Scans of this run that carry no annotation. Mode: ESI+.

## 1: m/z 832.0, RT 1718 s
mz,intensity
266.7,145
268.7,130
280.9,72
282.6,56
284.6,341
298.5,351
344.0,44
354.8,999
358.5,104
372.6,42
414.7,74
428.8,143
502.7,155
523.2,46
832.2,43

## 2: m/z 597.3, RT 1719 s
mz,intensity
186.4,112
298.4,484
304.8,108
305.5,67
310.1,48
327.0,61
345.9,95
354.0,603
354.7,293
361.6,96
371.3,117
372.6,122
390.9,45
401.9,68
409.0,112
410.3,288
412.6,44
418.4,44
448.1,54
448.9,81
466.8,526
468.0,101
484.1,215
485.1,333
534.8,45
541.1,999
552.2,114
561.8,52
574.1,71
579.0,799
580.1,62
581.9,68
593.1,107

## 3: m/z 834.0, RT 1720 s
mz,intensity
265.9,53
267.0,165
267.9,49
268.8,167
269.8,63
280.9,104
281.9,84
284.6,243
285.6,42
294.8,41
298.6,395
299.5,160
325.2,45
341.9,41
344.1,45
354.2,68
354.8,999
355.8,599
356.8,148
358.2,141
373.5,45
428.7,105
430.0,83
502.7,132
503.7,252
577.3,76
647.2,49
815.4,51

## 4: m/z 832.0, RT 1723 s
mz,intensity
248.7,42
266.8,154
268.8,93
281.0,111
284.7,135
297.6,46
298.5,370
340.8,62
344.2,68
354.8,999
358.4,106
372.2,100
414.8,70
428.7,185
502.8,111

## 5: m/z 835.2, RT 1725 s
mz,intensity
250.9,60
266.8,157
268.9,158
280.9,101
282.0,66
283.0,79
284.6,122
285.5,111
286.7,85
298.4,413
299.4,126
300.5,205
354.8,999
355.8,486
356.8,863
358.2,150
359.4,58
373.3,49
414.7,41
416.0,57
428.8,87
429.7,110
430.8,175
502.8,141
503.7,160
504.8,236
576.5,48
578.6,46
816.0,67
816.7,161
835.4,51

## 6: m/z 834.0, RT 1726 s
mz,intensity
266.6,242
267.7,96
268.8,139
280.8,114
282.1,100
284.6,201
285.6,127
298.4,467
299.6,218
300.6,71
325.1,54
344.6,47
354.7,999
355.8,698
356.8,235
358.5,161
359.4,54
372.5,45
386.4,76
414.8,53
428.8,254
429.8,168
430.7,105
502.5,90
503.6,162
504.7,62
576.5,55
627.4,40
786.9,44
815.6,66

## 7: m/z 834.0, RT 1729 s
mz,intensity
266.9,203
268.9,179
269.8,65
280.8,165
281.9,87
283.4,51
284.6,244
285.7,145
298.0,44
298.6,239
299.5,118
354.8,999
355.8,747
356.8,210
358.3,94
386.4,45
414.8,52
428.7,116
429.8,117
502.8,128
503.8,150
577.0,74
815.5,57

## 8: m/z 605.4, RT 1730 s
mz,intensity
306.1,59
354.0,69
362.2,48
410.0,209
417.7,88
418.7,88
425.9,65
482.6,67
493.0,512
549.1,999
594.9,419
595.8,45
605.2,44

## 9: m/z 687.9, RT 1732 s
mz,intensity
269.0,77
315.0,138
336.5,55
356.8,564
358.6,149
359.7,530
371.5,84
379.4,91
429.6,263
430.8,430
431.7,999
432.6,294
476.3,271
505.7,86
575.1,929
576.0,53
588.4,146
629.1,139
631.0,214
646.5,238
651.4,134
655.2,125
663.9,239
669.5,88
670.1,103
678.2,408
688.3,731

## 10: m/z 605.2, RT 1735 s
mz,intensity
250.4,58
306.4,71
354.0,50
362.2,281
369.1,43
409.9,228
417.5,41
418.4,126
425.6,111
427.7,53
436.9,80
447.3,46
482.8,54
493.0,999
549.1,940
549.7,77
586.8,54
595.0,738
596.1,48

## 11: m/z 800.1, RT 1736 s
mz,intensity
283.0,187
349.9,121
421.2,64
452.1,104
522.0,382
561.6,234
654.6,175
664.9,105
685.0,283
686.1,209
688.1,110
699.2,82
706.6,212
726.9,319
735.4,495
736.4,107
739.6,24
753.5,82
760.8,140
764.0,207
768.0,58
777.1,136
782.2,54
800.2,999

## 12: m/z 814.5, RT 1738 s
mz,intensity
382.7,50
528.4,181
529.8,194
545.0,58
585.7,176
601.0,92
629.5,76
650.3,241
658.1,68
673.1,38
682.9,99
685.4,215
690.0,291
706.7,75
713.5,188
747.3,107
748.2,328
778.0,151
798.5,406
814.4,999

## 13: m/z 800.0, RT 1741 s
mz,intensity
433.2,205
447.0,331
522.0,528
542.6,297
562.8,325
573.0,237
590.1,314
603.8,510
630.1,398
641.3,96
663.3,434
670.3,263
685.1,999
685.9,639
726.2,80
751.6,118
764.1,240
768.6,52
771.8,76
781.1,911
782.2,305
790.5,158

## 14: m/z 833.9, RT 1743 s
mz,intensity
250.9,41
252.0,62
264.8,49
266.8,158
267.8,49
268.8,136
280.9,61
281.8,53
282.5,72
284.7,287
285.7,70
294.7,52
298.5,413
299.4,161
300.6,46
341.9,58
343.7,50
354.7,999
355.8,640
356.8,194
358.4,100
359.6,79
414.7,54
428.8,138
429.7,134
502.8,139
503.7,246
577.7,93
787.7,48
815.6,63
833.8,52

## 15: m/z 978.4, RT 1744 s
mz,intensity
277.1,78
295.0,372
314.9,116
333.2,73
350.9,83
369.0,87
486.7,56
503.3,108
507.0,113
535.2,70
561.5,82
563.1,58
583.3,60
613.2,318
627.1,180
631.2,643
641.0,84
645.2,100
649.5,157
685.5,124
715.4,101
722.1,79
723.2,102
781.3,65
795.6,70
797.3,141
815.4,63
833.2,76
889.3,204
925.4,215
943.6,77
946.0,177
959.9,80
961.4,192
967.4,88
978.2,999

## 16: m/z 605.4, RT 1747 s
mz,intensity
306.4,73
362.2,94
369.6,74
410.0,138
418.4,50
425.5,118
482.8,66
493.1,619
549.1,999
594.9,352
595.9,62

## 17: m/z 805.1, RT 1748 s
mz,intensity
413.0,999
413.9,867
475.8,41
694.7,48
781.4,47

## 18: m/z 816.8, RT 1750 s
mz,intensity
264.5,288
428.2,143
449.2,179
467.2,697
478.1,248
491.1,246
560.9,241
579.0,120
625.1,393
688.8,336
695.1,206
699.0,471
730.5,321
754.9,269
755.9,209
781.4,665
784.2,435
797.7,144
799.0,297
816.7,999

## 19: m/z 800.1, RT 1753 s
mz,intensity
263.9,143
264.6,107
423.0,114
454.8,237
522.1,166
557.0,213
583.6,549
603.8,999
604.6,90
615.4,329
616.2,169
617.3,338
643.1,427
676.2,428
677.4,99
685.3,486
686.2,663
703.6,85
723.4,59
762.3,350
763.0,71
766.9,108
772.0,184
776.7,182
778.9,106
800.4,881

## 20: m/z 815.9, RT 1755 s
mz,intensity
385.4,128
456.0,242
466.4,543
486.6,191
520.2,50
530.9,85
573.0,522
600.0,245
636.4,83
658.0,226
672.0,181
674.3,170
696.5,194
698.7,147
702.7,270
732.9,91
756.4,345
771.1,63
787.0,113
798.5,106
800.9,537
802.2,401
816.1,999

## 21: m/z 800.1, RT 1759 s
mz,intensity
264.2,106
409.0,131
522.3,147
536.3,154
539.5,75
594.9,106
612.1,120
641.3,84
666.6,165
667.3,46
669.9,90
671.4,203
685.3,999
687.4,47
688.2,58
761.2,89
764.0,152
800.0,520

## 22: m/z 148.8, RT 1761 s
mz,intensity
72.7,140
116.6,999
129.6,125
134.3,301
148.9,686

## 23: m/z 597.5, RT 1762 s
mz,intensity
186.6,106
242.6,129
297.3,89
298.5,374
354.5,688
361.7,71
372.2,112
386.3,46
402.0,111
408.0,46
409.1,50
409.7,136
410.5,259
418.0,171
440.2,65
448.5,72
466.7,406
467.8,99
483.6,159
484.8,257
524.8,47
541.2,999
579.0,858
580.0,87
594.0,47

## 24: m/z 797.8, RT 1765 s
mz,intensity
311.8,162
341.6,113
459.3,152
479.1,46
537.7,89
593.4,56
602.3,811
612.6,148
637.8,999
685.1,630
685.9,86
688.7,65
697.1,123
740.4,340
755.8,345
769.0,609
779.5,76
780.4,119
782.6,371
798.0,797

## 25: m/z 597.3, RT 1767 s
mz,intensity
169.4,60
177.4,52
186.6,187
242.2,279
278.7,106
298.2,591
305.7,94
345.8,79
354.0,491
354.6,392
358.9,89
368.5,42
372.0,60
390.8,115
401.8,48
409.7,216
410.8,111
416.8,76
417.7,132
440.5,50
447.7,60
448.7,90
466.1,236
466.8,515
468.0,82
477.2,45
482.3,59
483.8,181
484.9,430
541.1,704
560.5,43
578.9,999
579.9,118
593.6,94
594.7,98

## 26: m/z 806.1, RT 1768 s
mz,intensity
236.7,415
238.6,266
267.0,416
401.9,213
412.9,455
414.1,132
414.8,824
418.8,222
486.4,999
507.4,260
533.2,251
553.4,275
555.1,320
560.4,597
602.9,98
610.0,554
616.8,586
641.1,147
657.2,61
698.2,237
720.6,281
726.1,272
742.7,266
760.4,265
787.1,816
788.0,432
806.2,600

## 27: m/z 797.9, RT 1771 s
mz,intensity
289.5,401
347.0,251
476.3,847
517.9,393
570.1,266
585.3,318
589.4,107
602.2,375
648.6,523
685.9,157
734.3,999
767.9,195
776.8,447
780.1,919

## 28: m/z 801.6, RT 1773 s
mz,intensity
400.9,352
428.7,999
440.0,164
478.0,282
520.8,242
523.3,105
580.4,225
599.9,726
607.9,648
653.2,509
685.3,186
718.8,896
737.4,767
756.7,609
765.2,262
800.0,590

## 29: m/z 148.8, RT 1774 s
mz,intensity
104.6,69
116.6,999
120.5,60
129.9,100
130.9,48
134.5,281
148.9,667

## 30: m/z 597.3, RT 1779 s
mz,intensity
177.7,41
186.4,110
242.4,259
249.6,60
278.7,60
289.8,55
298.1,369
298.7,184
305.6,71
328.2,47
345.8,55
353.6,193
354.5,558
355.1,117
372.3,129
386.1,45
401.8,57
410.2,464
417.5,132
422.3,70
429.1,50
448.4,66
449.9,110
466.7,471
467.7,80
481.4,44
482.9,62
484.1,211
485.1,209
498.3,75
541.1,880
578.8,999
579.8,138
593.6,114
597.1,139

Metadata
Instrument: LCQ Advantage
Preparation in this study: Culture extracts fractionated into seven fractions (A-G), each run in triplicate; LC-MS/MS on an LCQ Advantage ion trap.
Run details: treatment: taurolithocholic acid (TLCA); run type: medium control
Title: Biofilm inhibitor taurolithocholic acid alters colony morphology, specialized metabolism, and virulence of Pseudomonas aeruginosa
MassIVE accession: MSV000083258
